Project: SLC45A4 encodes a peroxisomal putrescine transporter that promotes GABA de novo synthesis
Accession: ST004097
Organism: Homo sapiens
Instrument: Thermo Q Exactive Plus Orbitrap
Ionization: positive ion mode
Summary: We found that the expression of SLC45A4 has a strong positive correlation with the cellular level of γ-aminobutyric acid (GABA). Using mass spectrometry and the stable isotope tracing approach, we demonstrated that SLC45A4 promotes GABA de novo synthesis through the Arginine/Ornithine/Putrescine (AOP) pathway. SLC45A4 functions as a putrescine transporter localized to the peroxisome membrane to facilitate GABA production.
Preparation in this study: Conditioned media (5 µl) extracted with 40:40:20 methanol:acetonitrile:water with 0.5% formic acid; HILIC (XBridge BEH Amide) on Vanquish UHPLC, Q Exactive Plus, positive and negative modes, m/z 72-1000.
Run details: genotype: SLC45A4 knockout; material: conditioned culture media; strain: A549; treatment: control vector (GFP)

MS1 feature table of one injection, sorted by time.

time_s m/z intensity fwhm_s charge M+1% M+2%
356 168.102 4.7e4 10 - - -
356 159.113 4.5e4 22 - - -
356 158.097 4.5e4 111 - - -
356 170.137 4.4e4 20 - - -
356 296.100 4.3e4 11 - - -
356 380.254 4.3e4 11 - - -
356 151.197 8.8e4 26 - - -
356 277.206 8.2e4 6 - - -
356 520.333 5.3e4 17 - - -
356 240.180 5.0e4 11 - - -
356 294.206 4.9e4 19 - - -
356 242.053 4.5e4 11 - - -
356 268.175 4.4e4 9 - - -
357 314.181 1.4e5 16 - - -
357 157.170 7.2e4 49 - - -
357 169.126 6.4e4 204 - - -
357 402.233 5.7e4 16 - - -
357 459.102 5.2e4 7 - - -
357 337.074 5.0e4 6 - - -
357 202.144 4.5e4 19 - - -
357 237.144 4.5e4 10 - - -
357 182.102 4.4e4 12 - - -
357 198.097 9.1e4 13 - - -
357 304.284 5.6e4 11 - - -
357 244.191 4.6e4 9 - - -
357 446.260 4.2e4 8 - - -
357 238.180 4.0e4 8 - - -
357 460.276 3.9e4 3 - - -
357 103.132 5.8e4 14 - - -
357 146.081 4.8e4 22 - - -
358 139.061 1.9e5 61 - - -
358 345.231 5.2e4 10 - - -
358 90.055 7.0e4 18 - - -
358 207.159 4.0e4 8 - - -
358 320.065 1.2e5 10 - - -
358 234.170 7.2e4 17 - - -
358 162.112 7.0e4 9 - - -
358 606.369 5.6e4 13 - - -
358 224.149 5.2e4 10 - - -
358 116.046 4.6e4 9 - - -
358 584.357 4.4e4 2 - - -
358 294.003 4.4e4 4 - - -
359 141.041 1.1e5 13 - - -
359 141.983 8.7e4 51 - - -
359 205.143 4.9e4 11 - - -
359 592.390 4.7e4 8 - - -
359 201.026 4.4e4 7 - - -
359 124.097 4.2e4 32 - - -
359 282.118 4.1e4 10 - - -
359 155.081 3.7e4 8 - - -
359 263.061 1.3e5 10 - - -
359 358.207 9.0e4 17 - - -
359 339.060 7.3e4 10 - - -
359 204.052 5.9e4 9 - - -
359 158.067 5.5e4 10 - - -
359 141.102 5.1e4 8 - - -
359 228.196 4.6e4 8 - - -
359 351.213 4.5e4 7 - - -
359 272.170 4.3e4 8 - - -
359 282.191 4.1e4 7 - - -
359 297.217 4.1e4 7 - - -
359 194.154 4.0e4 8 - - -
359 407.075 4.0e4 2 - - -
359 267.144 3.9e4 7 - - -
359 186.113 3.8e4 5 - - -
359 176.997 1.7e5 46 - - -
359 209.102 1.3e5 15 - - -
359 113.108 1.1e5 55 - - -
359 107.071 6.5e4 219 - - -
359 123.085 5.2e4 10 - - -
359 238.165 4.5e4 16 - - -
360 133.086 1.5e5 291 - - -
360 130.061 5.6e4 10 - - -
360 86.061 4.6e4 12 - - -
360 183.051 5.2e4 14 - - -
360 141.113 8.0e4 47 - - -
360 143.056 7.1e4 12 - - -
360 120.056 5.0e4 9 - - -
360 181.015 4.6e4 6 - - -
360 182.139 4.2e4 7 - - -
360 94.066 3.9e4 9 - - -
360 146.092 3.7e4 5 - - -
361 221.140 1.4e5 17 - - -
361 111.017 8.9e4 7 - - -
361 116.107 7.9e4 21 - - -
361 178.881 7.0e4 6 - - -
361 197.968 7.0e4 7 - - -
361 159.970 5.8e4 50 - - -
361 203.068 5.6e4 6 - - -
361 140.057 5.1e4 8 - - -
361 296.170 4.3e4 4 - - -
361 260.044 3.9e4 7 - - -
361 186.062 1.6e5 15 - - -
361 144.040 1.4e5 11 - - -
361 253.044 8.4e4 7 - - -
361 298.186 8.1e4 18 - - -
361 146.980 6.1e4 15 - - -
361 178.022 5.9e4 8 - - -
361 180.087 5.3e4 11 - - -
361 117.091 4.2e4 7 - - -
361 332.183 4.1e4 4 - - -
361 227.089 3.8e4 3 - - -
361 187.058 8.5e4 11 - - -
361 221.078 3.8e4 7 - - -
362 195.114 5.6e4 22 - - -
362 126.055 4.0e4 3 - - -
362 185.165 3.8e4 5 - - -
362 257.100 2.0e5 11 - - -
362 249.049 5.8e4 7 - - -
362 162.076 3.9e4 6 - - -
363 220.044 6.5e4 7 - - -
363 264.060 4.0e4 5 - - -
363 205.033 9.1e4 9 - - -
363 182.978 8.0e4 4 - - -
363 180.049 7.4e4 7 - - -
363 460.275 4.1e4 3 - - -
364 203.934 6.8e4 5 - - -
364 254.005 6.7e4 4 - - -
364 301.021 5.0e4 6 - - -
364 230.989 4.2e4 2 - - -
364 231.084 1.8e5 7 - - -
364 203.976 4.7e4 1 - - -
364 119.086 4.3e4 4 - - -
364 121.065 4.2e4 5 - - -
365 275.110 1.6e5 4 - - -
365 323.062 4.4e4 2 - - -
365 112.112 1.2e5 27 - - -
365 319.136 1.0e5 4 - - -
365 215.223 4.8e4 9 - - -
365 363.162 4.2e4 2 - - -
365 224.881 6.4e4 2 - - -
365 323.929 6.0e4 2 - - -
365 82.053 4.9e4 6 - - -
365 319.895 4.4e4 1 - - -
366 155.964 1.7e5 6 - - -
366 206.028 1.1e5 5 - - -
366 526.883 8.3e4 2 - - -
366 239.947 6.7e4 2 - - -
366 577.872 5.5e4 2 - - -
366 253.924 5.4e4 2 - - -
366 263.997 4.1e4 3 - - -
366 241.116 1.4e5 3 - - -
366 524.904 1.4e5 3 - - -
366 400.903 1.4e5 6 - - -
366 462.903 1.2e5 6 - - -
366 402.882 1.2e5 2 - - -
366 252.928 1.2e5 3 - - -
366 237.967 1.0e5 4 - - -
366 358.918 9.6e4 3 - - -
366 464.883 8.4e4 2 - - -
366 360.924 8.1e4 3 - - -
366 548.865 8.0e4 2 - - -
366 212.936 7.9e4 3 - - -
366 486.865 7.9e4 2 - - -
366 289.162 6.9e4 3 - - -
366 198.951 5.6e4 4 - - -
366 345.911 5.1e4 2 - - -
366 265.177 1.5e5 43 - - -
366 302.974 1.3e5 4 - - -
366 287.146 1.1e5 8 - - -
366 340.882 1.1e5 3 - - -
366 157.083 1.0e5 9 - - -
366 546.885 9.9e4 3 - - -
366 356.913 9.4e4 3 - - -
366 274.936 9.3e4 3 - - -
366 285.142 8.5e4 3 - - -
366 617.886 8.2e4 2 - - -
366 442.927 7.7e4 2 - - -
366 316.934 6.2e4 3 - - -
366 269.209 6.1e4 2 - - -
366 202.077 4.9e4 1 - - -
366 156.088 1.5e5 19 - - -
366 242.100 1.3e5 6 - - -
366 197.090 1.0e5 4 - - -
366 308.933 9.7e4 2 - - -
366 241.973 9.6e4 5 - - -
367 564.909 1.7e5 3 - - -
367 544.906 1.3e5 4 - - -
367 242.962 1.2e5 3 - - -
367 361.234 1.1e5 4 - - -
367 177.038 1.0e5 2 - - -
367 245.136 9.9e4 4 - - -
367 228.121 7.6e4 3 - - -
367 648.891 7.5e4 3 - - -
367 484.886 7.5e4 2 - - -
367 377.214 6.2e4 2 - - -
367 419.970 2.0e5 4 - - -
367 411.010 1.6e5 12 - - -
367 377.946 8.3e4 3 - - -
367 790.916 7.8e4 2 - - -
367 438.942 2.0e5 4 - - -
367 289.126 2.0e5 10 - - -
367 321.950 1.5e5 6 - - -
367 189.073 1.4e5 11 - - -
367 708.912 1.3e5 2 - - -
367 526.964 1.3e5 4 - - -
367 365.073 1.1e5 6 - - -
367 422.885 1.1e5 3 - - -
367 262.113 8.1e4 3 - - -
367 244.910 6.6e4 3 - - -
367 329.168 6.1e4 2 - - -
368 172.058 1.2e5 5 - - -
368 262.134 1.0e5 4 - - -
368 155.057 7.4e4 2 - - -
368 80.948 1.9e5 10 - - -
368 582.273 1.2e5 8 - - -
368 389.230 1.1e5 6 - - -
368 872.917 1.0e5 3 - - -
368 229.962 7.4e4 5 - - -
368 107.967 2.0e5 52 - - -
368 225.205 1.5e5 8 - - -
369 574.911 2.1e5 8 - - -
369 580.959 2.0e5 9 - - -
369 599.853 2.0e5 4 - - -
369 132.003 2.0e5 9 - - -
369 686.925 1.9e5 9 - - -
369 482.906 1.6e5 5 - - -
369 532.952 1.0e5 4 - - -
369 251.952 1.8e5 3 - - -
369 366.139 1.8e5 14 - - -
369 285.056 1.5e5 7 - - -
369 304.074 1.3e5 2 - - -
369 351.208 1.2e5 9 - - -
369 528.479 1.2e5 5 - - -
369 440.948 1.0e5 11 - - -
369 739.418 9.4e4 2 - - -
369 166.017 8.4e4 3 - - -
369 458.970 2.0e5 9 - - -
369 272.006 2.0e5 8 - - -
369 810.916 1.8e5 9 - - -
369 879.462 1.8e5 5 - - -
369 498.990 1.7e5 8 - - -
369 626.001 1.4e5 6 - - -
369 469.448 1.2e5 3 - - -
369 580.994 1.1e5 6 - - -
369 638.514 1.0e5 5 - - -
370 212.004 1.1e5 6 - - -
370 229.025 1.0e5 3 - - -
370 952.941 2.1e5 7 - - -
370 492.908 2.1e5 8 - - -
370 686.436 2.1e5 6 - - -
370 461.995 1.9e5 9 - - -
370 704.980 1.6e5 7 - - -
370 543.998 1.5e5 8 - - -
370 845.023 1.3e5 3 - - -
370 522.951 1.2e5 8 - - -
370 353.976 1.2e5 9 - - -
370 487.189 1.1e5 12 - - -
370 668.893 1.0e5 3 - - -
370 745.613 1.0e5 10 - - -
370 182.032 1.0e5 2 - - -
370 147.016 9.7e4 5 - - -
370 133.079 8.4e4 2 - - -
370 583.998 2.1e5 6 - - -
370 911.006 2.0e5 6 - - -
370 527.993 2.0e5 5 - - -
370 256.987 1.8e5 8 - - -
370 543.941 1.8e5 6 - - -
370 832.899 1.7e5 5 - - -
370 633.942 1.7e5 7 - - -
370 354.009 1.7e5 8 - - -
370 809.940 1.7e5 7 - - -
370 350.791 1.6e5 8 - - -
370 912.953 1.5e5 3 - - -
370 830.951 1.5e5 4 - - -
370 838.460 1.5e5 2 - - -
370 147.998 1.4e5 16 - - -
370 908.481 1.0e5 2 - - -
370 551.938 2.2e5 10 - - -
370 850.441 1.8e5 5 - - -
370 556.008 1.5e5 3 - - -
370 539.955 1.4e5 4 - - -
370 862.421 1.3e5 2 - - -
370 518.014 1.2e5 4 - - -
370 338.108 1.1e5 10 - - -
370 580.974 1.1e5 2 - - -
370 155.056 8.1e4 2 - - -
371 902.921 2.2e5 6 - - -
371 656.913 2.1e5 7 - - -
371 777.969 2.1e5 4 2 53 -
371 666.945 2.1e5 7 - - -
371 867.481 1.7e5 4 - - -
371 271.981 1.4e5 11 - - -
371 284.993 1.3e5 9 - - -
371 631.004 1.2e5 3 - - -
371 719.926 1.2e5 2 - - -
371 604.954 1.1e5 4 - - -
371 128.907 9.1e4 11 - - -
371 271.973 2.2e5 10 - - -
371 852.964 2.1e5 5 - - -
371 720.014 2.1e5 5 - - -
371 926.024 2.0e5 5 - - -
371 615.912 2.0e5 5 - - -
371 789.948 1.9e5 5 - - -
371 625.943 1.9e5 6 - - -
371 715.955 1.7e5 4 - - -
371 493.013 1.6e5 8 - - -
371 301.141 1.5e5 7 - - -
371 520.482 1.5e5 5 - - -
371 993.009 1.4e5 3 - - -
371 679.515 1.3e5 2 - - -
371 326.957 1.3e5 8 - - -
371 691.997 1.2e5 4 - - -
371 432.717 1.1e5 3 - - -
371 561.483 1.1e5 6 - - -
371 404.973 1.0e5 3 - - -
371 163.133 9.6e4 2 - - -
371 870.939 2.1e5 8 - - -
371 486.488 2.0e5 5 - - -
371 818.970 1.7e5 3 - - -
371 765.988 1.4e5 4 - - -
371 123.003 1.2e5 5 - - -
371 672.006 1.2e5 2 - - -
372 518.990 1.5e5 8 - - -
372 739.906 1.4e5 4 - - -
372 266.892 1.4e5 6 - - -
372 855.000 1.4e5 4 - - -
372 604.433 1.3e5 6 - - -
372 408.960 1.2e5 4 - - -
372 672.996 1.2e5 7 - - -
372 569.969 2.1e5 6 - - -
372 584.944 1.4e5 6 - - -
372 259.115 1.3e5 15 - - -
372 386.077 1.1e5 6 - - -
372 333.152 9.7e4 17 - - -
372 135.003 2.1e5 13 - - -
372 623.954 2.0e5 8 - - -
372 541.951 2.0e5 6 - - -
372 438.942 1.8e5 9 - - -
372 448.979 1.7e5 9 - - -
372 760.930 1.7e5 2 - - -
372 252.980 1.6e5 9 - - -
372 189.970 1.5e5 14 - - -
372 599.993 1.5e5 7 - - -
372 173.983 1.4e5 8 - - -
372 104.009 9.7e4 8 - - -
373 838.461 1.2e5 2 - - -
373 511.928 1.1e5 6 - - -
373 580.974 1.1e5 2 - - -
373 554.999 9.9e4 2 - - -
373 364.952 1.9e5 10 - - -
373 379.992 1.9e5 9 - - -
373 82.027 1.5e5 10 - - -
373 668.893 1.3e5 5 - - -
373 97.040 1.1e5 3 - - -
373 345.988 9.7e4 8 - - -
373 416.987 2.2e5 9 - - -
373 222.071 2.1e5 8 - - -
373 728.915 2.0e5 9 - - -
373 533.909 1.8e5 10 - - -
373 604.923 1.7e5 10 - - -
373 191.115 1.1e5 5 - - -
373 874.894 9.8e4 5 - - -
373 526.932 9.0e4 3 - - -
373 707.946 2.0e5 6 - - -
373 599.854 1.9e5 8 - - -
373 358.945 1.9e5 14 - - -
373 586.890 1.5e5 10 - - -
373 750.896 1.5e5 8 - - -
373 502.940 1.5e5 2 - - -
373 437.235 1.3e5 12 - - -
373 532.952 1.2e5 5 - - -
373 742.966 1.1e5 5 - - -
373 123.003 1.1e5 3 - - -
373 304.075 8.6e4 2 - - -
373 606.933 7.5e4 2 - - -
374 727.437 1.8e5 8 - - -
374 156.042 1.4e5 4 - - -
374 205.069 1.2e5 3 - - -
374 563.432 9.3e4 2 - - -
374 300.113 7.7e4 5 - - -
374 628.888 1.2e5 6 - - -
374 564.909 1.6e5 8 - - -
374 730.894 1.3e5 2 - - -
374 277.089 1.2e5 2 - - -
374 526.964 1.2e5 8 - - -
374 519.968 9.7e4 5 - - -
374 648.891 9.7e4 6 - - -
374 710.890 8.4e4 2 - - -
374 350.796 7.0e4 3 - - -
375 465.207 2.1e5 12 - - -
375 393.297 2.1e5 13 - - -
375 602.948 1.8e5 11 - - -
375 626.909 1.5e5 12 - - -
375 446.956 1.1e5 5 - - -
375 287.146 9.1e4 8 - - -
375 366.996 8.9e4 4 - - -
375 534.899 6.3e4 2 - - -
375 482.906 1.8e5 7 - - -
375 321.950 1.4e5 9 - - -
375 790.915 1.4e5 2 - - -
375 361.234 1.3e5 7 - - -
375 481.916 1.1e5 4 - - -
375 872.918 1.1e5 6 - - -
375 501.973 8.8e4 4 - - -
375 522.924 2.0e5 8 - - -
375 233.099 1.4e5 16 - - -
375 708.912 1.3e5 6 - - -
375 155.056 1.1e5 4 - - -
375 442.927 7.2e4 5 - - -
